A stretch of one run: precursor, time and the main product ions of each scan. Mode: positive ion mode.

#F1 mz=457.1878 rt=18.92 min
m=140.0550 h=2
m=271.1544 h=2
m=279.1064 h=2
m=296.1166 h=3
m=297.1183 h=2
m=314.1269 h=100
m=315.1315 h=10
m=316.1409 h=3
m=342.1220 h=36
m=343.1254 h=9
m=360.1352 h=2
m=371.1638 h=2
m=374.2180 h=2
m=406.3011 h=7
m=409.3267 h=2
m=439.3170 h=2
m=455.2088 h=3
m=455.3126 h=3

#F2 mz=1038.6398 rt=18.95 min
m=300.1838 h=7
m=341.2348 h=4
m=369.2506 h=4
m=371.2226 h=7
m=399.2571 h=6
m=400.2417 h=4
m=409.2847 h=3
m=428.2390 h=4
m=442.2784 h=4
m=452.2866 h=7
m=470.2858 h=9
m=541.3266 h=7
m=569.3657 h=6
m=640.3959 h=5
m=661.3414 h=11
m=662.3513 h=4
m=663.3325 h=5
m=1038.6338 h=100

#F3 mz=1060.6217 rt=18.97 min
m=280.1494 h=2
m=413.3028 h=1
m=423.2057 h=4
m=424.1874 h=1
m=425.2070 h=2
m=471.2970 h=4
m=556.2785 h=1
m=579.4447 h=1
m=583.3038 h=1
m=594.2264 h=1
m=612.3965 h=2
m=613.2777 h=2
m=615.1617 h=1
m=616.2092 h=1
m=661.3246 h=1
m=1016.5938 h=3
m=1017.5886 h=2
m=1060.6152 h=100

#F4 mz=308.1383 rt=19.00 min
m=91.0537 h=47
m=96.0396 h=54
m=105.0598 h=69
m=106.0630 h=61
m=110.0317 h=57
m=116.0505 h=48
m=123.1232 h=61
m=124.0384 h=59
m=130.0511 h=51
m=133.0067 h=54
m=141.0680 h=48
m=150.0911 h=47
m=245.1932 h=62
m=247.0388 h=46
m=264.1116 h=75
m=272.1949 h=57
m=280.1461 h=100
m=306.1129 h=74

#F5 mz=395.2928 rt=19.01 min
m=107.0965 h=7
m=109.0587 h=10
m=119.0841 h=11
m=130.0709 h=6
m=132.0365 h=7
m=145.0435 h=10
m=266.2029 h=10
m=271.2078 h=7
m=297.2255 h=16
m=313.2445 h=12
m=314.2558 h=10
m=323.2385 h=59
m=341.2426 h=100
m=342.2556 h=19
m=359.2534 h=57
m=360.2671 h=19
m=376.2819 h=12
m=393.2880 h=10

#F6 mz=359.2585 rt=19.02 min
m=105.0641 h=19
m=119.0880 h=25
m=256.0915 h=16
m=282.0928 h=37
m=283.1079 h=40
m=284.1123 h=19
m=297.0476 h=17
m=309.0831 h=16
m=310.0873 h=42
m=311.1022 h=100
m=312.0998 h=27
m=313.1111 h=18
m=323.2465 h=13
m=324.2614 h=20
m=329.1143 h=15
m=341.2415 h=82
m=342.2327 h=35
m=357.1086 h=71

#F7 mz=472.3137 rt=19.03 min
m=113.0394 h=7
m=130.0653 h=9
m=163.1253 h=7
m=262.1743 h=7
m=271.1569 h=8
m=278.1479 h=14
m=289.0868 h=8
m=337.1489 h=8
m=339.0221 h=8
m=363.2323 h=9
m=439.3012 h=8
m=452.2547 h=12
m=453.3337 h=10
m=454.3268 h=25
m=455.2234 h=10
m=456.1763 h=7
m=470.2847 h=14
m=472.3158 h=100

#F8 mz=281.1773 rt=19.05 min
m=95.0822 h=33
m=100.0906 h=35
m=102.0884 h=46
m=103.0559 h=49
m=105.0731 h=42
m=106.0658 h=45
m=109.0904 h=43
m=117.0541 h=45
m=118.0611 h=39
m=121.0766 h=32
m=128.0543 h=87
m=130.0686 h=44
m=148.0789 h=37
m=232.1269 h=49
m=255.0860 h=100
m=264.2347 h=48
m=265.1756 h=42
m=279.1705 h=36

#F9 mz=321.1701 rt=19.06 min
m=91.0486 h=4
m=97.0036 h=4
m=105.0288 h=4
m=106.0699 h=4
m=119.0676 h=5
m=120.0834 h=5
m=131.0812 h=4
m=164.9948 h=6
m=245.1894 h=4
m=259.2044 h=4
m=277.1760 h=25
m=278.0913 h=6
m=291.2191 h=4
m=305.1938 h=6
m=306.2415 h=4
m=315.1112 h=4
m=319.2166 h=4
m=321.1713 h=100

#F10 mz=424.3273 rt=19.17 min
m=105.0696 h=27
m=107.0851 h=20
m=119.0830 h=14
m=280.1470 h=27
m=281.1458 h=17
m=335.2740 h=59
m=353.2782 h=100
m=354.2786 h=27
m=355.2632 h=19
m=369.2579 h=14
m=371.2918 h=83
m=372.2911 h=18
m=373.2755 h=64
m=389.2314 h=29
m=391.2732 h=34
m=405.2580 h=36
m=406.2624 h=14
m=407.2925 h=48

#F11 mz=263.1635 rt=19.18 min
m=97.9594 h=3
m=104.0445 h=12
m=105.0617 h=7
m=107.0770 h=11
m=115.0485 h=25
m=116.0589 h=8
m=117.0655 h=12
m=120.0848 h=17
m=129.0579 h=9
m=131.8695 h=4
m=133.0488 h=13
m=143.1310 h=4
m=261.1497 h=9
m=263.1617 h=100

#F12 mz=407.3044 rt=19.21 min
m=91.0486 h=3
m=105.0679 h=11
m=107.0877 h=3
m=119.0863 h=3
m=133.0992 h=2
m=147.1193 h=2
m=325.2514 h=21
m=326.2598 h=8
m=335.2363 h=12
m=336.2400 h=4
m=353.2503 h=39
m=354.2516 h=7
m=355.2719 h=3
m=371.2580 h=100
m=372.2603 h=29
m=373.2673 h=5
m=389.2705 h=35
m=390.2745 h=11

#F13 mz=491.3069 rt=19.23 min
m=95.0107 h=18
m=105.0678 h=100
m=131.0892 h=14
m=263.1681 h=16
m=265.1789 h=17
m=296.1135 h=13
m=315.1858 h=15
m=348.1304 h=15
m=359.1314 h=14
m=365.1591 h=14
m=403.2358 h=17
m=411.2501 h=21
m=439.3240 h=16
m=455.3392 h=17
m=456.3086 h=16
m=476.3368 h=16
m=489.2170 h=15
m=489.3201 h=19

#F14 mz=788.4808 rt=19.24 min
m=105.0708 h=30
m=106.0652 h=10
m=313.1728 h=7
m=353.2323 h=7
m=371.1711 h=6
m=387.1381 h=6
m=401.1175 h=5
m=401.2322 h=16
m=402.1584 h=7
m=403.1777 h=6
m=427.2528 h=7
m=445.2637 h=6
m=485.2903 h=7
m=566.1229 h=6
m=771.4535 h=33
m=772.4552 h=16
m=773.4723 h=6
m=788.4726 h=100

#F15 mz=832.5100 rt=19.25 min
m=105.0681 h=40
m=295.1503 h=11
m=317.0562 h=11
m=335.1303 h=10
m=424.2733 h=10
m=427.2174 h=21
m=441.2560 h=12
m=445.2677 h=44
m=446.0977 h=23
m=446.2503 h=14
m=447.3024 h=15
m=477.2178 h=11
m=588.3006 h=10
m=614.3238 h=11
m=815.4875 h=11
m=816.4666 h=19
m=817.3018 h=10
m=832.5030 h=100

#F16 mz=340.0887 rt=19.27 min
m=103.0488 h=2
m=105.0701 h=2
m=111.0519 h=2
m=117.0555 h=1
m=128.0444 h=2
m=130.0579 h=1
m=211.0787 h=1
m=233.0781 h=1
m=256.0882 h=7
m=289.2290 h=1
m=294.0408 h=1
m=307.2227 h=2
m=313.0898 h=7
m=314.0869 h=2
m=322.2136 h=2
m=326.0169 h=2
m=338.0789 h=5
m=340.0928 h=100

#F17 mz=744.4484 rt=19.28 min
m=105.0675 h=44
m=269.1568 h=6
m=270.1469 h=4
m=277.1723 h=4
m=382.1637 h=4
m=389.2715 h=4
m=403.2352 h=5
m=411.2556 h=4
m=419.1361 h=4
m=464.2878 h=4
m=533.2860 h=5
m=623.3591 h=6
m=641.2388 h=4
m=727.4290 h=41
m=728.4432 h=6
m=729.4627 h=4
m=742.5413 h=5
m=744.4503 h=100

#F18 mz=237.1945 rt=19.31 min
m=91.0474 h=100
m=92.0488 h=15
m=93.0672 h=24
m=95.0801 h=51
m=97.0623 h=50
m=98.0565 h=14
m=104.0495 h=14
m=105.0668 h=79
m=107.0837 h=34
m=108.0835 h=14
m=109.1130 h=21
m=119.0806 h=40
m=121.0985 h=44
m=128.0651 h=16
m=133.0996 h=20
m=138.1027 h=19
m=141.0907 h=19
m=147.1052 h=16

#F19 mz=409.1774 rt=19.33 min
m=91.0530 h=4
m=105.0657 h=8
m=117.0703 h=11
m=118.0632 h=15
m=320.2371 h=4
m=326.2528 h=5
m=337.2450 h=15
m=338.2615 h=7
m=354.2467 h=11
m=354.3745 h=4
m=355.2605 h=100
m=356.2628 h=27
m=372.2701 h=7
m=373.2696 h=29
m=374.2780 h=13
m=390.2643 h=8
m=392.2627 h=5
m=393.2766 h=4

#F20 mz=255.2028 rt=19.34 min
m=91.0501 h=46
m=93.0662 h=17
m=95.0816 h=69
m=97.0630 h=42
m=99.0770 h=17
m=105.0676 h=100
m=106.0774 h=12
m=107.0832 h=57
m=109.0965 h=41
m=111.0801 h=19
m=115.0555 h=10
m=117.0717 h=13
m=119.0857 h=50
m=121.1011 h=44
m=123.1011 h=9
m=131.0842 h=13
m=135.1211 h=14
m=147.1203 h=14

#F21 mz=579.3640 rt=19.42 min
m=103.0500 h=16
m=105.0694 h=100
m=107.0525 h=8
m=119.0818 h=10
m=121.0615 h=40
m=257.0921 h=13
m=274.0224 h=8
m=277.1615 h=13
m=374.1037 h=12
m=381.1320 h=8
m=396.1990 h=12
m=421.1647 h=14
m=422.2064 h=8
m=427.2490 h=10
m=429.6693 h=8
m=470.2825 h=13
m=577.3054 h=13
m=579.3660 h=21

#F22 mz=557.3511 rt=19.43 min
m=103.0522 h=15
m=105.0680 h=100
m=106.0700 h=14
m=119.0825 h=8
m=121.0634 h=16
m=133.0844 h=6
m=269.1529 h=13
m=277.1761 h=17
m=279.1245 h=7
m=329.1804 h=7
m=403.2402 h=6
m=413.1872 h=7
m=437.2003 h=11
m=445.2516 h=8
m=456.2419 h=31
m=457.2277 h=11
m=523.1951 h=6
m=539.1929 h=7

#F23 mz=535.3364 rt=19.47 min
m=105.0700 h=100
m=106.0749 h=14
m=107.0777 h=10
m=119.0733 h=13
m=121.0626 h=19
m=124.0729 h=12
m=131.0844 h=10
m=269.1411 h=14
m=296.0919 h=11
m=314.1783 h=10
m=366.1388 h=13
m=383.3208 h=15
m=385.2715 h=10
m=401.3393 h=22
m=497.2886 h=10
m=499.3065 h=10
m=533.2201 h=18
m=533.3104 h=19

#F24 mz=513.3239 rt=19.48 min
m=95.0437 h=4
m=103.0484 h=7
m=105.0685 h=100
m=106.0771 h=8
m=117.0805 h=4
m=119.0570 h=7
m=120.0535 h=5
m=121.0648 h=15
m=130.0587 h=3
m=267.1648 h=4
m=270.1587 h=5
m=312.1884 h=4
m=377.3228 h=4
m=407.1611 h=6
m=438.1938 h=5
m=443.2588 h=7
m=489.2980 h=4
m=511.2936 h=9

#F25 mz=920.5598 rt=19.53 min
m=105.0739 h=91
m=121.0605 h=100
m=130.0431 h=59
m=287.1451 h=60
m=299.9209 h=49
m=377.2189 h=66
m=402.3112 h=62
m=438.1942 h=55
m=452.1731 h=50
m=465.2509 h=56
m=505.2824 h=57
m=508.2956 h=52
m=515.2768 h=58
m=519.1707 h=51
m=547.2741 h=51
m=565.1265 h=59
m=621.2520 h=51
m=906.5540 h=70

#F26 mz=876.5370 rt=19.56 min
m=105.0637 h=100
m=121.0736 h=42
m=160.0710 h=43
m=314.1411 h=66
m=323.2221 h=41
m=381.3058 h=47
m=404.1156 h=52
m=406.1607 h=47
m=407.2820 h=42
m=415.2016 h=57
m=435.1584 h=48
m=447.3224 h=56
m=489.2278 h=70
m=492.2411 h=53
m=523.1837 h=41
m=535.4726 h=45
m=561.1993 h=43
m=861.5358 h=57

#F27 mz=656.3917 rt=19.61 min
m=95.0816 h=2
m=97.0279 h=2
m=105.0677 h=5
m=107.0826 h=2
m=109.0998 h=5
m=121.0962 h=2
m=123.1143 h=2
m=127.0392 h=2
m=135.1156 h=3
m=269.1530 h=1
m=297.2426 h=11
m=298.2398 h=2
m=315.2526 h=100
m=316.2558 h=24
m=317.2561 h=4
m=325.1118 h=3
m=639.3762 h=7
m=640.3801 h=3

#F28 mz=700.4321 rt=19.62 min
m=103.0500 h=4
m=105.0701 h=36
m=106.0711 h=3
m=121.0634 h=12
m=133.0839 h=4
m=269.1485 h=8
m=309.1917 h=4
m=313.1770 h=7
m=357.2046 h=2
m=425.2071 h=2
m=445.2641 h=4
m=579.3428 h=5
m=580.3353 h=3
m=683.3997 h=53
m=684.4021 h=29
m=685.4092 h=7
m=697.3417 h=4
m=700.4307 h=100

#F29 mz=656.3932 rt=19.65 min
m=95.0802 h=2
m=105.0688 h=9
m=107.0847 h=3
m=109.1013 h=4
m=121.0900 h=7
m=127.0367 h=4
m=135.1134 h=4
m=163.0617 h=3
m=297.2430 h=9
m=313.1788 h=2
m=315.2524 h=100
m=316.2573 h=23
m=317.2562 h=3
m=325.1144 h=5
m=535.3054 h=2
m=639.3693 h=9
m=640.3808 h=4
m=656.4000 h=12

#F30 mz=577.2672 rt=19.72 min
m=105.0675 h=9
m=259.0988 h=7
m=276.1396 h=6
m=288.2589 h=9
m=289.1767 h=37
m=290.1161 h=8
m=291.1093 h=26
m=292.1088 h=11
m=293.2060 h=11
m=303.1191 h=23
m=308.1049 h=6
m=310.2313 h=10
m=335.1436 h=15
m=353.1485 h=100
m=354.1517 h=25
m=464.2165 h=9
m=575.2004 h=6
m=577.2720 h=81

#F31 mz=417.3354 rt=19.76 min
m=95.0055 h=15
m=105.0665 h=23
m=107.0805 h=19
m=117.0884 h=15
m=119.0817 h=24
m=130.0677 h=16
m=302.1045 h=47
m=355.2615 h=26
m=356.1387 h=20
m=356.2612 h=19
m=363.3397 h=20
m=381.3054 h=100
m=382.3225 h=21
m=387.0936 h=17
m=397.3171 h=38
m=399.3128 h=23
m=401.1799 h=21
m=415.3153 h=34

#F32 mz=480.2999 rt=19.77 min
m=105.0678 h=100
m=121.0726 h=22
m=269.1727 h=18
m=270.0874 h=17
m=271.1870 h=15
m=319.1031 h=20
m=331.2418 h=14
m=359.2032 h=45
m=360.0431 h=16
m=360.1998 h=20
m=431.1735 h=22
m=443.2686 h=16
m=444.3154 h=19
m=463.2935 h=17
m=464.1769 h=21
m=465.2572 h=17
m=466.3022 h=14
m=478.2112 h=16

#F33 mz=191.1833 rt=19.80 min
m=91.0447 h=58
m=93.0742 h=24
m=103.0484 h=100
m=105.0707 h=45
m=107.0525 h=12
m=108.0982 h=17
m=109.0988 h=17
m=119.0474 h=63
m=120.0675 h=19
m=121.0912 h=3
m=126.9989 h=18
m=135.1113 h=45

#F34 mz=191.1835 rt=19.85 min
m=91.0500 h=44
m=92.0513 h=11
m=93.0666 h=34
m=96.0996 h=10
m=103.0578 h=31
m=104.0986 h=12
m=105.0663 h=100
m=107.0953 h=23
m=108.0861 h=20
m=112.0782 h=9
m=115.0558 h=19
m=117.0731 h=24
m=119.0783 h=32
m=120.0847 h=11
m=121.1000 h=10
m=122.0959 h=9
m=133.1016 h=10
m=135.1115 h=47

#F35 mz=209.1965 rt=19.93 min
m=91.0509 h=100
m=93.0362 h=23
m=94.0598 h=30
m=95.0784 h=46
m=97.0524 h=44
m=98.0597 h=85
m=105.0780 h=45
m=106.0660 h=24
m=106.9913 h=22
m=107.0838 h=52
m=108.0902 h=21
m=109.0987 h=32
m=113.0423 h=21
m=115.0572 h=78
m=140.0480 h=37
m=141.0517 h=28
m=167.0542 h=22
m=183.1448 h=28

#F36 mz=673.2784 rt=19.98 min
m=145.1245 h=2
m=280.1494 h=6
m=285.1198 h=2
m=326.1484 h=16
m=327.1594 h=4
m=333.1964 h=2
m=347.2321 h=4
m=348.1338 h=100
m=349.1338 h=24
m=350.1473 h=2
m=352.1522 h=2
m=389.1570 h=7
m=390.1569 h=3
m=391.1547 h=2
m=655.3356 h=2
m=657.4755 h=3
m=671.2941 h=3
m=671.4778 h=3

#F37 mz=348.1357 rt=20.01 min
m=91.0498 h=68
m=98.9778 h=68
m=99.0600 h=50
m=101.0619 h=41
m=106.0649 h=43
m=107.0790 h=49
m=109.1023 h=92
m=110.0590 h=40
m=111.1048 h=46
m=116.9852 h=41
m=120.0535 h=48
m=130.0666 h=60
m=301.1504 h=50
m=306.1032 h=41
m=317.0341 h=50
m=323.0535 h=41
m=331.2094 h=100
m=346.2525 h=46

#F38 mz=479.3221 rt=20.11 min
m=97.0246 h=13
m=105.0699 h=7
m=109.0280 h=6
m=111.1235 h=8
m=297.1121 h=5
m=299.2573 h=4
m=369.2648 h=100
m=370.2708 h=21
m=371.2583 h=6
m=378.2263 h=4
m=383.3370 h=6
m=387.2682 h=46
m=388.2615 h=8
m=407.2957 h=16
m=426.1299 h=5
m=443.3085 h=4
m=463.2741 h=17
m=477.2627 h=5

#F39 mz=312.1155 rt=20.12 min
m=109.1050 h=2
m=115.0474 h=1
m=125.0160 h=1
m=140.0471 h=20
m=141.0547 h=3
m=142.0499 h=1
m=166.0502 h=1
m=167.0684 h=5
m=168.0598 h=1
m=213.0736 h=1
m=266.0923 h=2
m=266.2426 h=1
m=267.0850 h=1
m=268.1039 h=1
m=277.2087 h=1
m=282.1394 h=3
m=295.1195 h=1
m=312.1140 h=100

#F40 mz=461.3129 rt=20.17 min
m=91.0561 h=31
m=105.0687 h=30
m=130.0636 h=100
m=266.1291 h=67
m=294.1122 h=33
m=299.2511 h=28
m=341.0850 h=29
m=393.2803 h=30
m=399.0895 h=28
m=405.2698 h=29
m=407.2874 h=28
m=409.2805 h=40
m=411.2966 h=61
m=423.2940 h=50
m=424.2806 h=28
m=427.2889 h=56
m=444.2953 h=32
m=459.2404 h=83

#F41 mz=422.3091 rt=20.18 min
m=93.0651 h=39
m=105.0657 h=100
m=107.0829 h=77
m=115.0774 h=61
m=117.0891 h=37
m=119.0831 h=39
m=130.0614 h=96
m=135.1205 h=51
m=145.0967 h=57
m=273.1165 h=46
m=276.1288 h=38
m=280.1451 h=68
m=292.1589 h=57
m=328.0822 h=39
m=341.1072 h=37
m=341.2531 h=47
m=405.1374 h=58
m=422.3132 h=77

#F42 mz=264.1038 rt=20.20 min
m=67.9263 h=1
m=91.0507 h=30
m=92.0554 h=4
m=93.0681 h=1
m=102.0445 h=5
m=103.0514 h=2
m=105.0583 h=1
m=106.0629 h=2
m=116.0623 h=1
m=129.0572 h=5
m=130.0607 h=2
m=133.0516 h=3
m=262.1197 h=1
m=264.1012 h=100

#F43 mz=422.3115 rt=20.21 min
m=97.0600 h=75
m=105.0650 h=68
m=115.0927 h=100
m=258.1324 h=50
m=259.1193 h=50
m=269.2255 h=54
m=271.1057 h=66
m=274.0969 h=73
m=285.1640 h=61
m=308.1360 h=51
m=360.1049 h=53
m=371.2580 h=66
m=375.1492 h=77
m=377.1934 h=51
m=388.2508 h=65
m=389.2456 h=57
m=403.2168 h=54
m=420.3521 h=68

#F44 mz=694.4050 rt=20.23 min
m=107.0692 h=13
m=261.2241 h=19
m=287.0362 h=16
m=335.2465 h=20
m=346.0536 h=13
m=353.2688 h=100
m=354.2684 h=36
m=389.2635 h=92
m=390.2721 h=17
m=418.1628 h=13
m=425.2143 h=13
m=433.1397 h=18
m=510.3324 h=13
m=541.2815 h=13
m=549.1855 h=18
m=579.2924 h=12
m=691.3700 h=15
m=692.4368 h=18

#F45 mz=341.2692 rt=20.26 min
m=95.0898 h=62
m=105.0273 h=68
m=106.0836 h=100
m=121.1033 h=77
m=129.0776 h=68
m=133.0782 h=79
m=138.1311 h=65
m=255.0931 h=70
m=281.2452 h=79
m=282.1052 h=77
m=283.2715 h=73
m=285.1992 h=77
m=296.2887 h=67
m=310.3036 h=88
m=314.2635 h=77
m=323.2117 h=70
m=325.1475 h=100
m=339.1075 h=92

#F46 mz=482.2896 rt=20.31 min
m=105.0659 h=100
m=126.0196 h=64
m=148.0501 h=25
m=299.0634 h=26
m=321.2535 h=28
m=339.2718 h=26
m=346.1478 h=28
m=380.2203 h=26
m=389.2791 h=37
m=427.3344 h=64
m=428.3722 h=26
m=431.2481 h=34
m=438.1718 h=25
m=445.2961 h=30
m=463.2965 h=93
m=464.2802 h=99
m=465.2832 h=50
m=480.1932 h=43

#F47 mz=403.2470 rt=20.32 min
m=96.0805 h=35
m=105.0323 h=42
m=185.1280 h=38
m=276.1783 h=48
m=287.1217 h=35
m=288.0877 h=59
m=292.0832 h=35
m=313.2494 h=63
m=331.1663 h=37
m=341.2635 h=100
m=342.2447 h=99
m=344.1870 h=36
m=353.2428 h=48
m=369.2607 h=45
m=371.2857 h=43
m=372.1219 h=37
m=384.3419 h=37
m=385.2345 h=72

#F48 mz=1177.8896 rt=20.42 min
m=321.2541 h=2
m=339.2666 h=9
m=340.2636 h=3
m=357.0590 h=2
m=357.2794 h=100
m=358.2812 h=33
m=359.2766 h=4
m=375.2885 h=7
m=376.2873 h=2
m=398.3067 h=1
m=399.1582 h=1
m=402.3504 h=2
m=785.5911 h=87
m=786.2708 h=1
m=786.5955 h=44
m=787.6075 h=12
m=788.5982 h=2

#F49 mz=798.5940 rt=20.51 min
m=159.1174 h=1
m=319.2420 h=4
m=320.2436 h=2
m=337.2537 h=27
m=338.2571 h=13
m=339.2598 h=2
m=355.2646 h=56
m=356.2675 h=29
m=357.2733 h=5
m=373.2749 h=50
m=374.2780 h=23
m=375.2812 h=4
m=391.2854 h=2
m=408.3123 h=100
m=409.3150 h=58
m=410.3181 h=10
m=413.2664 h=4
m=782.5679 h=1

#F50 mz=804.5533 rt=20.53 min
m=413.2668 h=85
m=414.2697 h=100
m=415.2724 h=30
m=416.2742 h=4
m=804.5439 h=1

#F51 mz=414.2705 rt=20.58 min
m=91.0540 h=4
m=93.0658 h=3
m=105.0692 h=8
m=107.0827 h=4
m=119.0840 h=5
m=131.0823 h=3
m=159.1180 h=3
m=285.2238 h=2
m=311.2354 h=2
m=319.2316 h=3
m=337.2522 h=37
m=338.2545 h=10
m=355.2648 h=100
m=356.2643 h=23
m=357.2625 h=4
m=373.2707 h=39
m=374.2729 h=11
m=414.2728 h=10

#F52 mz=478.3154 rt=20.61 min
m=285.1343 h=4
m=319.1356 h=1
m=362.1782 h=1
m=390.1885 h=7
m=391.2011 h=4
m=404.2001 h=1
m=405.2256 h=7
m=406.2235 h=3
m=419.2301 h=2
m=420.2569 h=3
m=434.2574 h=38
m=435.2609 h=9
m=436.2701 h=3
m=448.2680 h=4
m=449.2758 h=5
m=450.2732 h=2
m=462.2949 h=2
m=478.3221 h=100

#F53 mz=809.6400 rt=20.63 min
m=338.2496 h=7
m=355.2658 h=23
m=356.2755 h=10
m=365.3118 h=7
m=373.2757 h=20
m=383.3347 h=100
m=384.3352 h=44
m=385.2741 h=17
m=401.3429 h=86
m=402.3413 h=58
m=403.2524 h=13
m=405.2708 h=13
m=408.3083 h=20
m=409.3132 h=8
m=419.2702 h=8
m=420.2820 h=8
m=422.1873 h=9
m=422.3020 h=10

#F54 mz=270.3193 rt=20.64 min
m=105.0624 h=2
m=113.0287 h=1
m=117.1421 h=1
m=126.0325 h=1
m=130.0709 h=1
m=143.0733 h=1
m=157.1005 h=1
m=253.0791 h=1
m=255.0897 h=1
m=270.3156 h=100

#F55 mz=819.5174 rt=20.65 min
m=96.0538 h=2
m=284.0901 h=2
m=408.3188 h=2
m=413.2738 h=11
m=414.2629 h=8
m=416.1805 h=2
m=428.2671 h=2
m=429.2378 h=100
m=430.2457 h=66
m=431.2429 h=46
m=432.2409 h=10
m=433.1367 h=3
m=447.2422 h=8
m=448.2507 h=7
m=449.2305 h=3
m=470.2579 h=13
m=471.2500 h=7
m=819.5099 h=13

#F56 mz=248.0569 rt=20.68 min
m=84.8769 h=15
m=89.0546 h=31
m=101.0526 h=100
m=105.0648 h=54
m=111.0468 h=86
m=119.0867 h=36
m=123.0625 h=39
m=124.0207 h=30
m=128.0537 h=26
m=129.0500 h=83
m=130.0524 h=14
m=131.0320 h=20
m=134.1121 h=31

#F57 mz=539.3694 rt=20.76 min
m=131.0580 h=35
m=133.0879 h=50
m=283.1660 h=45
m=327.2038 h=66
m=351.1696 h=35
m=371.2296 h=42
m=395.1991 h=45
m=413.2584 h=90
m=414.2962 h=48
m=426.1105 h=38
m=503.3051 h=40
m=504.3114 h=56
m=521.3036 h=40
m=523.2708 h=46
m=524.2893 h=50
m=536.3384 h=37
m=537.2863 h=100
m=537.4814 h=68

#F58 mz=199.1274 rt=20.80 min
m=91.0482 h=16
m=94.0641 h=8
m=102.0435 h=100
m=103.0517 h=83
m=104.0509 h=56
m=106.0529 h=11
m=107.0493 h=10
m=115.0501 h=92
m=116.0630 h=32
m=118.0593 h=14
m=119.0595 h=8
m=125.0707 h=8
m=126.0324 h=8
m=128.0672 h=8
m=143.0634 h=7
m=144.0748 h=8
m=183.0857 h=9
m=184.1044 h=8

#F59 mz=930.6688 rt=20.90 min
m=275.2065 h=52
m=293.2289 h=47
m=371.0495 h=51
m=411.3307 h=48
m=412.1637 h=45
m=435.0825 h=53
m=437.2731 h=51
m=457.3602 h=47
m=497.3036 h=49
m=504.3466 h=53
m=517.2617 h=48
m=576.1277 h=69
m=580.1270 h=53
m=594.1595 h=44
m=663.3611 h=100
m=699.7010 h=45
m=743.4412 h=44
m=801.3983 h=47

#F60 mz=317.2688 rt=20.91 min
m=95.0825 h=23
m=99.0808 h=5
m=103.0536 h=6
m=105.0723 h=13
m=106.9984 h=4
m=109.0439 h=5
m=109.1010 h=5
m=122.0973 h=4
m=129.0861 h=4
m=130.0563 h=5
m=131.0644 h=4
m=169.1062 h=4
m=281.2344 h=15
m=282.2346 h=5
m=298.2507 h=7
m=299.2487 h=100
m=300.2614 h=8
m=317.2697 h=5

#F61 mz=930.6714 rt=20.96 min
m=278.0797 h=23
m=291.2453 h=49
m=294.1395 h=16
m=295.2079 h=16
m=339.1736 h=17
m=375.2838 h=16
m=413.3474 h=15
m=423.2830 h=17
m=428.4747 h=18
m=433.2086 h=15
m=469.3051 h=21
m=495.2717 h=18
m=524.2139 h=26
m=572.4822 h=16
m=585.2653 h=16
m=653.3465 h=18
m=663.3567 h=100
m=899.5969 h=16

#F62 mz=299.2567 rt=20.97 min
m=97.0611 h=30
m=105.0617 h=100
m=106.0946 h=38
m=107.0554 h=44
m=115.0537 h=44
m=117.0690 h=27
m=119.0830 h=85
m=121.0060 h=38
m=123.1120 h=38
m=124.1193 h=46
m=151.1436 h=29
m=222.1258 h=32
m=261.1286 h=29
m=270.0731 h=36
m=281.2144 h=86
m=282.1180 h=34
m=284.0645 h=26
m=297.1989 h=30

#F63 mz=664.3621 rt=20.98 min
m=130.0369 h=2
m=277.1697 h=2
m=300.2661 h=2
m=349.2043 h=2
m=357.2411 h=2
m=501.3042 h=7
m=509.3398 h=2
m=579.2421 h=2
m=662.4339 h=2
m=664.3616 h=100

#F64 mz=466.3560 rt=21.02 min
m=105.0650 h=7
m=109.1045 h=4
m=121.1012 h=4
m=123.0738 h=4
m=281.0909 h=4
m=331.1893 h=4
m=365.2768 h=6
m=366.4147 h=4
m=383.2882 h=7
m=393.2698 h=4
m=395.2930 h=30
m=396.2946 h=6
m=397.2993 h=8
m=411.2830 h=14
m=413.3059 h=100
m=414.3034 h=40
m=415.3173 h=15
m=464.2782 h=8

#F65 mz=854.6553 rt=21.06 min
m=283.2112 h=3
m=284.1972 h=4
m=365.2843 h=10
m=366.2848 h=11
m=383.2931 h=71
m=384.2983 h=67
m=385.3015 h=18
m=436.3414 h=99
m=437.2047 h=4
m=437.3454 h=100
m=438.1636 h=4
m=438.3468 h=17
m=439.3107 h=4
m=440.2907 h=3
m=441.3003 h=38
m=442.2967 h=2
m=443.2729 h=2
m=450.9906 h=2

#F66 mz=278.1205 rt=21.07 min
m=91.0610 h=7
m=103.0515 h=20
m=104.0487 h=17
m=105.0708 h=41
m=108.9983 h=7
m=117.0711 h=5
m=118.0582 h=6
m=128.0544 h=10
m=129.0424 h=15
m=130.0622 h=100
m=143.0835 h=7
m=146.0606 h=27
m=147.0531 h=6
m=174.0559 h=16
m=175.0560 h=7
m=257.0741 h=6
m=263.0911 h=6
m=278.1222 h=91

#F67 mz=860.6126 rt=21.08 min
m=109.0879 h=5
m=262.0802 h=5
m=265.1370 h=5
m=299.3377 h=5
m=305.1220 h=5
m=396.9753 h=5
m=423.0790 h=5
m=436.3217 h=9
m=437.3487 h=9
m=441.2938 h=79
m=442.3010 h=100
m=443.3018 h=68
m=444.3097 h=21
m=445.2734 h=17
m=446.2872 h=8
m=538.5097 h=5
m=556.3114 h=5
m=845.5499 h=5

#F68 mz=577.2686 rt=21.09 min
m=119.0807 h=6
m=259.0869 h=5
m=271.0804 h=5
m=291.1095 h=15
m=292.1092 h=7
m=303.1116 h=30
m=321.1253 h=6
m=335.1397 h=10
m=353.1498 h=100
m=354.1577 h=15
m=406.1663 h=4
m=441.3001 h=44
m=442.2986 h=8
m=477.0911 h=4
m=501.2621 h=5
m=546.2308 h=5
m=575.2967 h=6
m=577.2610 h=48

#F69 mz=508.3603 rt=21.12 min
m=91.0441 h=13
m=121.0824 h=9
m=129.0482 h=8
m=249.1093 h=11
m=266.1236 h=43
m=267.1363 h=12
m=280.1759 h=9
m=283.1677 h=10
m=284.1999 h=12
m=343.1133 h=11
m=366.0831 h=8
m=385.3269 h=9
m=429.3253 h=10
m=431.3081 h=10
m=491.3014 h=9
m=492.3376 h=8
m=506.3042 h=12
m=508.3552 h=100

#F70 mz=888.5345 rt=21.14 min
m=123.1115 h=9
m=295.1023 h=9
m=309.1252 h=58
m=310.1198 h=53
m=314.1346 h=7
m=365.3174 h=19
m=366.3210 h=12
m=383.3216 h=49
m=384.3286 h=100
m=385.3420 h=18
m=404.2054 h=8
m=441.2961 h=16
m=454.3829 h=14
m=455.2681 h=20
m=471.2629 h=9
m=490.2052 h=15
m=531.2578 h=7
m=858.0692 h=7

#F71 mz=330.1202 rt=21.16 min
m=91.0539 h=7
m=95.0835 h=13
m=96.0679 h=5
m=98.9789 h=13
m=105.0655 h=7
m=106.0336 h=9
m=107.0846 h=6
m=111.0365 h=9
m=135.1084 h=11
m=240.0654 h=4
m=251.1960 h=5
m=270.0992 h=5
m=277.2100 h=11
m=282.1117 h=11
m=295.2223 h=7
m=316.1506 h=5
m=319.1241 h=5
m=330.1219 h=100

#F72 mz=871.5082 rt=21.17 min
m=113.0942 h=26
m=349.2879 h=16
m=365.3112 h=50
m=366.3256 h=25
m=367.2965 h=46
m=383.3091 h=46
m=384.3268 h=22
m=385.3102 h=20
m=436.3367 h=100
m=437.3348 h=25
m=438.3598 h=46
m=441.2999 h=41
m=442.2982 h=23
m=443.3330 h=16
m=446.1974 h=14
m=453.1660 h=16
m=454.3018 h=41
m=857.6820 h=34

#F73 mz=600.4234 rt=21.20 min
m=101.0564 h=100
m=109.1000 h=8
m=270.1028 h=11
m=274.1263 h=8
m=276.0848 h=9
m=299.1515 h=8
m=367.2914 h=8
m=377.2750 h=9
m=392.3022 h=8
m=394.3240 h=9
m=410.3109 h=24
m=433.3045 h=9
m=463.2510 h=8
m=476.2878 h=14
m=488.2133 h=9
m=583.4136 h=16
m=585.3378 h=12
m=598.3514 h=14

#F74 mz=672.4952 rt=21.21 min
m=103.0547 h=8
m=107.0803 h=14
m=109.0965 h=7
m=111.1181 h=7
m=117.0852 h=12
m=283.0826 h=9
m=291.2114 h=10
m=311.2608 h=23
m=329.2680 h=100
m=330.2748 h=30
m=331.2728 h=12
m=335.2040 h=13
m=338.1028 h=10
m=366.2272 h=7
m=547.1799 h=7
m=655.4396 h=7
m=670.2964 h=13
m=672.4882 h=87

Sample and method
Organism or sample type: Bacteria (unidentified marine isolate)
MS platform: micrOTOF-Q II
Preparation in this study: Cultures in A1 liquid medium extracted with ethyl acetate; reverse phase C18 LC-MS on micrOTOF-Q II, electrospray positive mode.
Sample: method: C18 reverse phase, ESI positive, micrOTOF-Q II; insecticidal activity class: C; extract: ethyl acetate; medium: A1 liquid medium; material: bacterial culture extract
Study: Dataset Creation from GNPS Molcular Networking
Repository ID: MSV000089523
